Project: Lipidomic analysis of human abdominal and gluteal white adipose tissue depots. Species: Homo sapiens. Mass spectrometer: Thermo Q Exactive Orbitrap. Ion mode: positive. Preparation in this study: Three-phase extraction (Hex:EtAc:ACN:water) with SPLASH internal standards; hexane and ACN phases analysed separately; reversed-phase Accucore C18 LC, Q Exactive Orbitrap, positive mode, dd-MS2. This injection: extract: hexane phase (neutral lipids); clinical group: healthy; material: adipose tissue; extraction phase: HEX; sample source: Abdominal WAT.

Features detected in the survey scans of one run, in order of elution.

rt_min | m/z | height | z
14.77 | 725.5707 | 1.2e5 | -
14.77 | 889.6910 | 1.1e5 | -
14.77 | 538.3989 | 1.1e5 | -
14.77 | 910.7559 | 1.1e5 | -
14.77 | 820.7035 | 1.0e5 | -
14.77 | 415.1067 | 9.0e4 | -
14.82 | 677.5128 | 9.5e5 | 1
14.82 | 439.1511 | 1.7e5 | -
14.82 | 283.2272 | 1.1e5 | -
14.82 | 916.7096 | 1.0e5 | -
14.82 | 807.6908 | 1.0e5 | -
14.86 | 685.6180 | 3.7e5 | -
14.86 | 508.5462 | 2.6e5 | -
14.86 | 469.3300 | 1.5e5 | -
14.86 | 603.5351 | 1.2e5 | -
14.86 | 799.6433 | 1.1e5 | -
14.90 | 763.5857 | 3.5e5 | 1
14.90 | 858.7200 | 1.7e5 | -
14.90 | 863.6754 | 1.5e5 | -
14.90 | 442.1257 | 8.8e4 | -
14.95 | 654.6170 | 1.1e6 | 1
14.95 | 834.7194 | 9.3e5 | 1
14.95 | 839.6743 | 8.7e5 | 1
14.95 | 638.6570 | 5.4e5 | 1
14.95 | 758.6303 | 4.9e5 | 1
14.95 | 605.5506 | 2.3e5 | -
14.95 | 855.6472 | 1.2e5 | -
14.95 | 690.5592 | 1.1e5 | -
14.95 | 796.7392 | 1.1e5 | -
14.95 | 933.7955 | 1.0e5 | -
14.95 | 937.7453 | 9.2e4 | -
14.99 | 634.6144 | 4.6e5 | 1
14.99 | 915.7067 | 1.3e5 | -
14.99 | 283.1758 | 1.2e5 | -
14.99 | 536.1669 | 9.7e4 | -
14.99 | 333.3005 | 9.0e4 | -
15.04 | 808.7035 | 6.7e5 | 1
15.04 | 813.6587 | 5.9e5 | 1
15.04 | 285.2066 | 1.1e5 | -
15.04 | 442.3023 | 1.1e5 | -
15.04 | 709.8264 | 9.6e4 | -
15.08 | 619.5284 | 1.0e6 | 1
15.08 | 614.5728 | 4.3e5 | -
15.08 | 911.7274 | 1.5e5 | -
15.08 | 312.3266 | 1.4e5 | -
15.08 | 637.9711 | 9.8e4 | -
15.08 | 421.3361 | 9.4e4 | -
15.08 | 308.2798 | 8.9e4 | -
15.13 | 865.6903 | 9.2e5 | 1
15.13 | 881.6621 | 1.3e5 | -
15.13 | 692.8360 | 1.2e5 | -
15.13 | 593.9448 | 1.1e5 | -
15.13 | 252.9975 | 1.0e5 | -
15.13 | 446.3483 | 8.4e4 | -
15.17 | 860.7351 | 1.0e6 | 1
15.17 | 909.7189 | 1.9e5 | -
15.17 | 659.4832 | 1.3e5 | -
15.17 | 544.4241 | 7.5e4 | -
15.22 | 755.5601 | 1.3e6 | 1
15.22 | 648.6301 | 5.6e5 | 1
15.22 | 878.7452 | 2.7e5 | 1
15.26 | 765.6016 | 1.7e6 | 1
15.26 | 930.7766 | 5.3e5 | 1
15.26 | 781.5769 | 4.2e5 | -
15.26 | 935.7351 | 1.8e5 | -
15.26 | 651.8676 | 1.1e5 | -
15.26 | 392.2653 | 9.6e4 | -
15.26 | 750.6591 | 9.5e4 | -
15.31 | 912.7673 | 7.5e5 | 1
15.31 | 815.6720 | 2.0e5 | -
15.31 | 789.6801 | 1.6e5 | -
15.31 | 852.7295 | 1.3e5 | -
15.31 | 411.1197 | 9.6e4 | -
15.35 | 703.5287 | 1.6e6 | 1
15.35 | 628.6014 | 1.4e6 | 1
15.35 | 904.7612 | 4.8e5 | 1
15.35 | 778.6564 | 2.2e5 | 1
15.35 | 409.3318 | 1.8e5 | -
15.35 | 394.3023 | 1.6e5 | -
15.35 | 853.7302 | 1.5e5 | -
15.35 | 383.3159 | 1.5e5 | -
15.35 | 275.2586 | 1.1e5 | -
15.35 | 267.2323 | 1.0e5 | -
15.35 | 424.8979 | 8.8e4 | -
15.40 | 917.7221 | 6.6e5 | 1
15.40 | 794.6876 | 3.1e5 | 1
15.40 | 537.5724 | 2.2e5 | -
15.40 | 816.6166 | 1.0e5 | -
15.40 | 412.8539 | 1.0e5 | -
15.40 | 933.6933 | 9.9e4 | -
15.40 | 659.9845 | 9.1e4 | -
15.40 | 261.1115 | 9.1e4 | -
15.40 | 847.7608 | 8.8e4 | -
15.44 | 696.6148 | 1.1e6 | 1
15.44 | 807.5915 | 4.5e5 | 1
15.44 | 799.6421 | 2.5e5 | 1
15.49 | 701.5704 | 5.9e5 | -
15.49 | 768.6719 | 2.6e5 | -
15.49 | 773.6255 | 1.6e5 | -
15.53 | 886.7507 | 1.2e6 | 1
15.53 | 891.7061 | 1.1e6 | 1
15.53 | 670.6005 | 6.4e5 | -
15.53 | 675.5546 | 5.0e5 | 1
15.53 | 836.6780 | 3.2e5 | 1
15.53 | 841.6335 | 2.1e5 | 1
15.53 | 907.6796 | 1.5e5 | -
15.53 | 717.5434 | 1.2e5 | -
15.53 | 300.2174 | 8.7e4 | -
15.53 | 538.3986 | 8.5e4 | -
15.58 | 784.6462 | 6.7e5 | 1
15.58 | 789.6014 | 5.4e5 | 1
15.58 | 782.5817 | 3.9e5 | 1
15.58 | 415.2733 | 1.7e5 | -
15.58 | 805.5761 | 1.6e5 | -
15.58 | 417.3464 | 1.1e5 | -
15.62 | 648.6305 | 1.4e6 | 1
15.62 | 423.1996 | 3.5e5 | -
15.62 | 630.6200 | 2.4e5 | -
15.62 | 410.8570 | 1.7e5 | -
15.67 | 722.6307 | 1.0e6 | 1
15.67 | 670.6101 | 9.4e5 | 1
15.67 | 622.6147 | 8.2e5 | 1
15.67 | 727.5862 | 6.5e5 | 1
15.67 | 644.5967 | 6.1e5 | 1
15.67 | 269.2268 | 2.7e5 | -
15.67 | 743.5600 | 1.3e5 | -
15.67 | 804.6720 | 1.1e5 | -
15.67 | 764.6417 | 1.0e5 | -
15.71 | 833.6070 | 3.3e5 | 1
15.71 | 446.8887 | 9.4e4 | -
15.71 | 702.5381 | 8.6e4 | -
15.76 | 817.6334 | 1.2e6 | 1
15.76 | 627.5404 | 9.0e4 | -
15.80 | 536.4390 | 6.1e5 | 1
15.80 | 810.6626 | 5.7e5 | 1
15.80 | 815.6180 | 4.4e5 | -
15.80 | 862.6937 | 2.0e5 | -
15.80 | 349.0606 | 1.0e5 | -
15.80 | 411.1728 | 9.3e4 | -
15.80 | 283.2271 | 8.7e4 | -
15.84 | 702.5739 | 2.8e5 | -
15.84 | 336.1292 | 1.6e5 | -
15.84 | 342.8692 | 1.0e5 | -
15.84 | 301.9008 | 8.3e4 | -
15.89 | 671.6045 | 1.0e5 | -
15.89 | 830.6899 | 1.0e5 | -
15.93 | 273.1854 | 1.2e5 | -
15.93 | 433.3324 | 8.8e4 | -
15.98 | 642.6173 | 5.4e5 | -
15.98 | 810.7184 | 5.2e5 | 1
15.98 | 420.8857 | 4.9e5 | -
15.98 | 753.6019 | 4.1e5 | 1
15.98 | 815.6714 | 4.1e5 | 1
15.98 | 369.8885 | 1.7e5 | -
15.98 | 354.8951 | 1.2e5 | -
16.02 | 620.6350 | 1.4e6 | 1
16.02 | 748.6457 | 7.0e5 | 1
16.02 | 843.7021 | 6.9e5 | 1
16.02 | 447.9049 | 3.8e5 | -
16.02 | 944.7413 | 2.2e5 | -
16.02 | 311.9296 | 1.6e5 | -
16.02 | 256.9625 | 1.2e5 | -
16.02 | 571.4613 | 1.1e5 | -
16.02 | 822.7197 | 1.1e5 | -
16.07 | 493.4258 | 3.5e5 | -
16.07 | 812.7310 | 2.8e5 | -
16.07 | 943.7375 | 2.1e5 | -
16.07 | 879.7064 | 2.0e5 | -
16.07 | 805.6324 | 1.8e5 | -
16.07 | 251.0006 | 1.4e5 | -
16.11 | 874.7493 | 2.8e5 | -
16.11 | 521.4573 | 2.3e5 | -
16.11 | 779.6177 | 2.1e5 | -
16.11 | 872.7715 | 1.1e5 | -
16.11 | 342.3735 | 9.6e4 | -
16.16 | 467.4101 | 6.9e5 | -
16.16 | 883.6785 | 5.3e5 | 1
16.16 | 465.3943 | 2.2e5 | -
16.16 | 265.1804 | 1.9e5 | -
16.16 | 252.1892 | 1.1e5 | -
16.20 | 932.7913 | 9.6e5 | 1
16.20 | 439.3791 | 6.3e5 | 1
16.20 | 774.6614 | 5.3e5 | -
16.20 | 809.5878 | 5.2e5 | -
16.20 | 519.4414 | 4.6e5 | -
16.20 | 937.7512 | 3.8e5 | -
16.20 | 808.7020 | 3.1e5 | 1
16.20 | 741.5311 | 1.8e5 | -
16.20 | 935.8090 | 1.6e5 | -
16.20 | 729.5198 | 1.5e5 | -
16.20 | 336.3112 | 1.1e5 | -
16.25 | 935.7095 | 6.5e5 | 1
16.25 | 772.6462 | 2.5e5 | -
16.25 | 495.4415 | 2.1e5 | -
16.25 | 835.6062 | 2.1e5 | -
16.25 | 826.5794 | 2.1e5 | -
16.25 | 938.7836 | 2.0e5 | 1
16.25 | 277.1287 | 2.0e5 | -
16.25 | 848.7345 | 1.8e5 | -
16.25 | 300.2173 | 1.4e5 | -
